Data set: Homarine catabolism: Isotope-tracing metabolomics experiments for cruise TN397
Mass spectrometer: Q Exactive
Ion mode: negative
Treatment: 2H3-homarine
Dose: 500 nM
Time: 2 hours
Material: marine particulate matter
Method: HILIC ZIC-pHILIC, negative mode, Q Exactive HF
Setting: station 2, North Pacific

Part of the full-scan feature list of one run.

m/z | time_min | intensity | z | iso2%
93.008 | 18.54 | 6.0e5 | - | -
133.051 | 18.54 | 5.9e5 | 1 | -
81.045 | 18.56 | 6.9e5 | - | -
82.029 | 18.57 | 9.6e5 | 1 | -
82.040 | 18.57 | 7.2e5 | - | -
61.987 | 18.65 | 1.2e6 | - | -
96.959 | 18.65 | 6.2e5 | - | -
105.045 | 18.68 | 6.6e5 | - | -
98.966 | 18.74 | 6.9e5 | - | -
238.892 | 18.79 | 1.4e6 | - | -
118.941 | 18.79 | 7.8e5 | - | -
90.970 | 18.81 | 1.3e6 | - | -
61.987 | 18.81 | 1.2e6 | - | -
82.040 | 18.87 | 7.0e5 | - | -
81.045 | 18.91 | 6.7e5 | - | -
68.013 | 18.93 | 1.2e6 | - | -
105.045 | 18.93 | 6.7e5 | - | -
98.966 | 18.93 | 6.4e5 | - | -
61.987 | 18.99 | 1.1e6 | - | -
76.987 | 18.99 | 7.9e5 | - | -
82.029 | 18.99 | 7.3e5 | - | -
98.966 | 18.99 | 6.1e5 | - | -
122.035 | 19.04 | 6.0e5 | - | -
98.966 | 19.04 | 5.8e5 | - | -
81.045 | 19.12 | 6.7e5 | - | -
90.970 | 19.18 | 1.4e6 | - | -
98.966 | 19.19 | 6.1e5 | - | -
61.987 | 19.27 | 1.0e6 | - | -
96.959 | 19.30 | 1.3e6 | - | -
82.029 | 19.33 | 7.9e5 | - | -
81.045 | 19.35 | 6.5e5 | - | -
74.993 | 19.39 | 2.7e6 | - | -
98.966 | 19.43 | 5.9e5 | - | -
61.987 | 19.49 | 1.2e6 | - | -
80.964 | 19.49 | 1.1e6 | - | -
61.017 | 19.49 | 7.4e5 | - | -
96.959 | 19.53 | 1.8e6 | - | -
81.045 | 19.53 | 6.9e5 | - | -
82.029 | 19.58 | 7.5e5 | - | -
90.970 | 19.66 | 1.5e6 | - | -
